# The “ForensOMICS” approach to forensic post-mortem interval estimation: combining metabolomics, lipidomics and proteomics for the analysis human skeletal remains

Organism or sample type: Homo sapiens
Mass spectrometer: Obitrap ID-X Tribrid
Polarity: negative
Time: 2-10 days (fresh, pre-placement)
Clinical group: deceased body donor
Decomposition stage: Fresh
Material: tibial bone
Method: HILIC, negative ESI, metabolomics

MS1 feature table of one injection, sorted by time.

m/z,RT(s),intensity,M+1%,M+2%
822.611,428,5.7e4,-,-
904.614,428,5.5e4,-,-
682.508,428,5.2e4,-,-
1096.695,428,4.8e4,-,-
594.853,428,4.4e4,-,-
807.427,428,4.3e4,78,-
796.595,428,4.1e4,-,-
396.889,428,4.0e4,-,-
833.649,428,4.0e4,60,-
700.444,428,3.9e4,-,-
624.865,428,3.8e4,-,-
785.590,428,3.8e4,58,-
724.870,428,3.7e4,-,-
695.500,428,3.7e4,58,-
791.596,428,3.4e4,-,-
706.531,428,3.3e4,-,-
520.391,428,3.3e4,-,-
724.809,428,3.2e4,-,-
724.599,428,3.1e4,-,-
991.739,428,3.0e4,-,-
965.722,428,2.9e4,-,-
780.823,428,2.9e4,-,-
731.546,428,2.8e4,-,-
500.850,428,2.7e4,-,-
587.326,428,2.7e4,-,-
570.337,429,1.1e5,-,-
440.887,429,1.0e5,-,-
390.890,429,8.5e4,-,-
527.288,429,7.5e4,-,-
531.348,429,7.1e4,-,-
520.849,429,6.6e4,-,-
384.873,429,4.9e4,-,-
375.256,429,4.6e4,-,-
451.268,429,4.0e4,-,-
494.150,429,3.9e4,-,-
505.349,429,3.8e4,-,-
511.324,429,3.4e4,-,-
858.573,429,3.1e4,-,-
462.878,429,2.8e4,-,-
508.874,429,9.8e4,-,-
578.866,429,7.1e4,-,-
656.823,429,5.3e4,-,-
526.866,429,4.9e4,-,-
362.939,429,4.8e4,-,-
736.549,429,4.0e4,-,-
572.341,429,3.6e4,-,-
961.694,429,3.3e4,95,-
574.847,429,2.8e4,-,-
681.505,430,1.2e5,-,-
705.528,430,1.2e5,-,-
626.534,430,1.0e5,41,-
477.268,430,8.1e4,38,-
644.848,430,7.6e4,-,-
656.883,430,6.7e4,-,-
452.860,430,6.5e4,-,-
640.837,430,6.2e4,-,-
646.854,430,5.9e4,-,-
616.505,430,5.8e4,-,-
458.877,430,5.6e4,-,-
375.209,430,5.5e4,-,-
819.632,430,4.6e4,-,-
379.351,430,4.6e4,-,-
444.889,430,4.0e4,-,-
488.891,430,3.9e4,-,-
447.217,430,3.8e4,-,-
625.448,430,3.8e4,-,-
704.809,430,3.6e4,-,-
422.299,430,3.6e4,-,-
583.321,430,3.5e4,-,-
954.648,430,3.5e4,-,-
643.525,430,3.3e4,-,-
702.808,430,3.2e4,-,-
791.405,430,3.2e4,-,-
396.267,430,3.2e4,-,-
651.368,430,3.1e4,-,-
391.250,430,2.9e4,-,-
498.914,430,2.8e4,-,-
398.884,430,2.7e4,-,-
442.892,430,9.1e4,-,-
746.575,430,8.6e4,-,-
404.290,430,4.5e4,-,-
556.878,430,3.8e4,-,-
786.840,430,3.5e4,-,-
714.841,430,3.2e4,-,-
707.542,430,3.0e4,-,-
446.221,430,2.8e4,-,-
617.508,431,8.6e4,38,-
878.600,431,5.6e4,68,-
536.197,431,5.1e4,-,-
840.564,431,4.5e4,-,-
472.238,431,4.3e4,-,-
802.585,431,3.3e4,-,-
536.882,431,2.8e4,-,-
600.518,432,1.4e5,44,-
590.490,432,1.0e5,27,38
411.268,432,5.5e4,-,-
571.334,432,4.4e4,-,-
453.924,432,3.7e4,-,-
612.388,432,3.6e4,52,-
730.545,432,3.6e4,-,-
